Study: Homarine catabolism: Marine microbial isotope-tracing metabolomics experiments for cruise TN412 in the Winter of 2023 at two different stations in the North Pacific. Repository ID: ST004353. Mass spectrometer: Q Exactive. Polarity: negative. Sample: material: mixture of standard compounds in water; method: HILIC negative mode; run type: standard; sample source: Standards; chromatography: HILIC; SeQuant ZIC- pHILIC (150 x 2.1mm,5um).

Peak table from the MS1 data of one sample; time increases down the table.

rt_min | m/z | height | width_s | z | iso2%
6.02 | 89.013 | 1.9e5 | 21 | - | -
6.02 | 213.089 | 9.9e4 | 17 | - | -
6.02 | 115.029 | 8.3e4 | 20 | - | -
6.02 | 169.051 | 7.7e4 | 16 | - | -
6.02 | 471.943 | 7.7e4 | 45 | - | -
6.02 | 138.030 | 7.5e4 | 37 | - | -
6.02 | 218.104 | 6.8e4 | 17 | - | -
6.02 | 61.027 | 6.7e4 | 15 | - | -
6.02 | 132.038 | 4.9e4 | 10 | - | -
6.03 | 188.939 | 4.8e4 | 38 | - | -
6.06 | 300.979 | 5.8e4 | 13 | - | -
6.06 | 128.034 | 4.6e4 | 13 | - | -
6.06 | 437.087 | 4.2e4 | 16 | - | -
6.06 | 283.630 | 3.9e4 | 17 | - | -
6.08 | 84.008 | 1.1e5 | 30 | - | -
6.08 | 199.170 | 4.5e4 | 9 | - | -
6.08 | 227.201 | 4.3e4 | 21 | - | -
6.10 | 61.036 | 7.9e4 | 24 | - | -
6.10 | 119.035 | 6.0e4 | 27 | - | -
6.10 | 221.154 | 3.6e4 | 29 | - | -
6.11 | 111.055 | 3.9e5 | 32 | - | -
6.11 | 65.997 | 3.9e5 | 31 | - | -
6.11 | 90.009 | 3.4e5 | 18 | - | -
6.11 | 138.066 | 3.2e5 | 27 | - | -
6.11 | 108.056 | 3.1e5 | 7 | - | -
6.11 | 76.987 | 2.9e5 | 6 | - | -
6.11 | 96.055 | 2.9e5 | 38 | - | -
6.11 | 162.066 | 2.9e5 | 33 | - | -
6.11 | 97.040 | 2.7e5 | 27 | - | -
6.11 | 93.008 | 2.6e5 | 6 | - | -
6.11 | 177.077 | 2.6e5 | 27 | - | -
6.11 | 67.029 | 2.6e5 | 27 | - | -
6.11 | 134.071 | 2.5e5 | 7 | - | -
6.11 | 69.008 | 2.5e5 | 13 | - | -
6.11 | 108.019 | 2.5e5 | 12 | - | -
6.11 | 116.024 | 2.4e5 | 7 | - | -
6.11 | 149.046 | 2.3e5 | 6 | - | -
6.11 | 146.071 | 2.3e5 | 41 | - | -
6.11 | 99.019 | 2.2e5 | 32 | - | -
6.11 | 173.082 | 2.2e5 | 28 | - | -
6.11 | 125.034 | 1.9e5 | 17 | - | -
6.11 | 121.040 | 1.8e5 | 39 | - | -
6.11 | 162.078 | 1.7e5 | 12 | - | -
6.11 | 190.073 | 1.6e5 | 27 | - | -
6.11 | 137.035 | 1.5e5 | 12 | - | -
6.11 | 202.073 | 1.5e5 | 5 | - | -
6.11 | 160.062 | 1.5e5 | 5 | - | -
6.11 | 98.035 | 1.5e5 | 5 | - | -
6.11 | 165.077 | 1.4e5 | 6 | - | -
6.11 | 135.055 | 1.4e5 | 12 | - | -
6.11 | 79.029 | 1.4e5 | 6 | - | -
6.11 | 184.062 | 1.3e5 | 8 | - | -
6.11 | 104.024 | 1.3e5 | 6 | - | -
6.11 | 200.094 | 1.3e5 | 29 | - | -
6.11 | 161.046 | 1.3e5 | 28 | - | -
6.11 | 185.083 | 1.2e5 | 6 | - | -
6.11 | 84.019 | 1.2e5 | 7 | - | -
6.11 | 135.030 | 1.2e5 | 8 | - | -
6.11 | 123.066 | 1.1e5 | 27 | - | -
6.11 | 100.039 | 1.1e5 | 6 | - | -
6.11 | 164.082 | 1.1e5 | 5 | - | -
6.11 | 94.040 | 1.1e5 | 8 | - | -
6.11 | 183.067 | 1.0e5 | 7 | - | -
6.11 | 113.034 | 9.8e4 | 37 | - | -
6.11 | 191.093 | 9.8e4 | 11 | - | -
6.11 | 117.020 | 9.8e4 | 16 | - | -
6.11 | 216.089 | 9.7e4 | 7 | - | -
6.11 | 140.045 | 8.2e4 | 5 | - | -
6.11 | 112.050 | 8.1e4 | 15 | - | -
6.11 | 76.003 | 8.1e4 | 30 | - | -
6.11 | 176.082 | 7.9e4 | 6 | - | -
6.11 | 149.082 | 7.6e4 | 25 | - | -
6.11 | 146.046 | 7.4e4 | 28 | - | -
6.11 | 123.019 | 7.4e4 | 11 | - | -
6.11 | 94.003 | 7.3e4 | 19 | - | -
6.11 | 115.050 | 7.1e4 | 33 | - | -
6.11 | 78.918 | 6.7e4 | 16 | - | -
6.11 | 137.046 | 6.7e4 | 6 | - | -
6.11 | 85.039 | 6.3e4 | 35 | - | -
6.11 | 230.104 | 6.3e4 | 38 | - | -
6.11 | 191.057 | 6.2e4 | 5 | - | -
6.11 | 193.073 | 5.8e4 | 23 | - | -
6.11 | 93.045 | 5.8e4 | 56 | - | -
6.11 | 97.003 | 5.4e4 | 4 | - | -
6.11 | 139.061 | 5.3e4 | 17 | - | -
6.11 | 114.935 | 5.3e4 | 13 | - | -
6.11 | 115.014 | 5.1e4 | 10 | - | -
6.11 | 112.039 | 4.8e4 | 49 | - | -
6.11 | 126.030 | 4.6e4 | 15 | - | -
6.11 | 229.084 | 4.3e4 | 5 | - | -
6.11 | 217.072 | 3.5e4 | 10 | - | -
6.11 | 215.068 | 3.5e4 | 11 | - | -
6.13 | 150.066 | 3.8e5 | 37 | - | -
6.13 | 189.077 | 2.1e5 | 27 | - | -
6.13 | 174.078 | 1.3e5 | 8 | - | -
6.13 | 213.089 | 1.1e5 | 9 | - | -
6.13 | 188.093 | 1.0e5 | 12 | - | -
6.13 | 158.071 | 9.9e4 | 6 | - | -
6.13 | 210.078 | 8.7e4 | 8 | - | -
6.13 | 151.062 | 8.4e4 | 12 | - | -
